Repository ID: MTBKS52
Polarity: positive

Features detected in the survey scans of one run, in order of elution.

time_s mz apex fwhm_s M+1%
209 227.178 2.1e1 3 -
210 583.163 5.8e1 3 -
210 186.961 2.3e1 4 -
211 374.229 4.5e1 4 -
211 613.166 2.3e1 3 -
211 113.964 5.0e1 25 -
211 627.145 2.0e1 4 -
212 130.967 4.8e1 50 -
213 163.095 9.2e1 2 -
213 671.269 9.0e1 2 -
213 457.108 8.5e1 4 -
213 117.090 8.2e1 3 -
213 594.793 6.0e1 4 61
214 743.205 6.9e1 4 49
214 342.173 4.4e1 4 -
214 559.130 3.3e1 2 -
214 334.036 7.6e1 4 -
214 262.113 3.6e1 3 -
215 437.170 3.8e1 5 -
215 377.178 4.0e1 5 -
216 608.098 9.1e1 3 -
216 607.596 7.2e1 3 -
216 597.142 5.1e1 3 -
216 681.072 3.8e1 2 32
216 1794.338 3.5e1 3 -
216 1185.272 2.9e1 2 -
217 1183.274 8.0e1 4 -
217 338.544 2.0e1 3 -
217 635.067 4.6e1 5 -
217 595.141 2.1e1 3 -
218 130.158 2.7e1 3 -
219 457.117 2.1e1 4 -
219 369.110 2.5e1 3 -
220 467.115 8.4e1 6 -
220 727.209 6.5e1 4 50
221 411.192 6.0e1 3 -
222 147.044 7.2e1 3 -
222 359.225 2.2e1 2 -
222 773.210 8.1e1 3 -
222 616.262 3.3e1 3 -
223 243.048 6.2e1 4 -
223 621.212 5.8e1 3 -
223 255.123 3.1e1 3 -
223 774.223 2.9e1 2 -
223 263.135 2.5e1 4 -
223 383.151 2.0e1 2 -
224 141.958 3.2e1 21 -
224 459.266 2.6e1 3 -
226 111.017 2.6e1 7 -
226 245.183 4.8e1 3 -
227 452.163 7.3e1 3 -
227 744.193 3.3e1 6 -
227 743.207 5.9e1 4 -
227 451.124 3.2e1 3 -
228 608.097 7.7e1 6 53
228 583.652 4.7e1 4 -
228 597.144 7.9e1 2 -
228 1743.438 7.9e1 3 -
228 680.060 5.6e1 6 -
228 607.593 5.4e1 6 -
228 681.069 4.9e1 3 -
228 724.048 2.6e1 4 -
228 318.032 2.3e1 4 -
229 1184.277 7.6e1 5 57
229 680.070 6.8e1 5 -
229 338.543 3.4e1 5 -
229 924.146 2.0e1 4 -
230 407.159 3.8e1 5 -
231 989.319 2.3e1 2 -
231 635.064 7.3e1 3 -
231 141.963 2.5e1 4 -
232 634.054 8.8e1 3 -
232 609.107 3.1e1 6 -
232 1200.214 3.1e1 3 -
232 600.603 2.9e1 3 103
233 1151.280 5.5e1 2 -
233 1694.446 5.5e1 2 -
233 341.130 3.4e1 3 -
233 592.611 2.4e1 3 -
233 570.582 2.1e1 3 -
234 568.664 3.6e1 4 -
235 385.124 6.4e1 3 -
235 1176.303 3.1e1 4 -
235 758.199 2.8e1 3 -
235 209.152 9.0e1 4 -
235 614.609 7.5e1 3 -
235 411.190 5.4e1 3 -
235 434.276 2.9e1 2 -
236 616.142 6.4e1 3 -
236 447.089 5.5e1 4 -
236 649.106 3.9e1 5 -
236 333.039 2.5e1 4 -
236 628.158 2.3e1 4 -
237 788.197 3.0e1 3 -
237 625.133 2.6e1 5 -
237 459.182 8.7e1 3 -
237 153.125 3.1e1 3 -
238 727.211 8.4e1 4 -
238 640.268 7.6e1 4 55
238 758.212 6.1e1 2 -
